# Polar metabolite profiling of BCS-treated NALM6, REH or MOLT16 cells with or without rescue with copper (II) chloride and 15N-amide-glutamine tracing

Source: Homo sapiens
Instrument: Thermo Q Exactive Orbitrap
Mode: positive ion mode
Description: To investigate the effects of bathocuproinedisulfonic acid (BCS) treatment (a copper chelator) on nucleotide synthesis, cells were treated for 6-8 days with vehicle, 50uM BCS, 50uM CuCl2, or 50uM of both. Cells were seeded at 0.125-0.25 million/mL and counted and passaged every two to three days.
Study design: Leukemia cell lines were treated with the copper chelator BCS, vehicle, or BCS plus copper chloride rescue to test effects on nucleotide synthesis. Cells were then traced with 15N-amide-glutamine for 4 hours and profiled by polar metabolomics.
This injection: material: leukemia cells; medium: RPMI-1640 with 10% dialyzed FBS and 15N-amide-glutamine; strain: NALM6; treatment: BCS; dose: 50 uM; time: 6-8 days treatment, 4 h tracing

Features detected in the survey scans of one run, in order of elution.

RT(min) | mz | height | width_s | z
5.10 | 764.986 | 8.8e4 | 36 | -
5.10 | 940.002 | 6.6e4 | 22 | -
5.12 | 202.071 | 8.3e5 | 25 | 1
5.12 | 182.045 | 1.9e5 | 23 | -
5.12 | 170.118 | 8.2e4 | 78 | -
5.12 | 234.098 | 6.8e4 | 17 | -
5.12 | 209.154 | 6.7e4 | 16 | -
5.15 | 101.071 | 7.8e5 | 13 | -
5.15 | 136.087 | 5.4e5 | 6 | -
5.15 | 221.113 | 4.3e5 | 10 | -
5.15 | 89.995 | 4.0e5 | 48 | -
5.15 | 137.071 | 2.7e5 | 33 | -
5.15 | 214.071 | 2.4e5 | 32 | -
5.15 | 467.032 | 2.2e5 | 22 | -
5.15 | 267.043 | 1.9e5 | 6 | -
5.15 | 207.124 | 1.7e5 | 12 | -
5.15 | 205.109 | 1.6e5 | 14 | -
5.15 | 409.015 | 1.5e5 | 26 | -
5.15 | 162.103 | 9.0e4 | 6 | -
5.15 | 112.051 | 8.1e4 | 14 | -
5.15 | 842.944 | 8.1e4 | 6 | -
5.15 | 99.092 | 8.0e4 | 20 | -
5.15 | 536.167 | 7.1e4 | 41 | -
5.15 | 185.056 | 6.9e4 | 10 | -
5.17 | 791.962 | 4.3e5 | 7 | -
5.17 | 191.093 | 2.2e5 | 9 | -
5.17 | 545.037 | 1.5e5 | 62 | -
5.17 | 414.232 | 1.4e5 | 22 | -
5.17 | 223.119 | 7.6e4 | 13 | -
5.17 | 151.087 | 7.0e4 | 35 | -
5.17 | 120.056 | 6.7e4 | 17 | -
5.19 | 414.050 | 1.5e5 | 44 | -
5.24 | 414.034 | 7.0e5 | 44 | -
5.24 | 155.082 | 5.2e5 | 33 | -
5.24 | 418.008 | 2.7e5 | 39 | -
5.24 | 286.091 | 1.1e5 | 25 | -
5.24 | 792.966 | 1.1e5 | 26 | -
5.27 | 232.081 | 3.3e5 | 30 | -
5.27 | 414.042 | 3.1e5 | 19 | -
5.27 | 413.785 | 1.4e5 | 30 | -
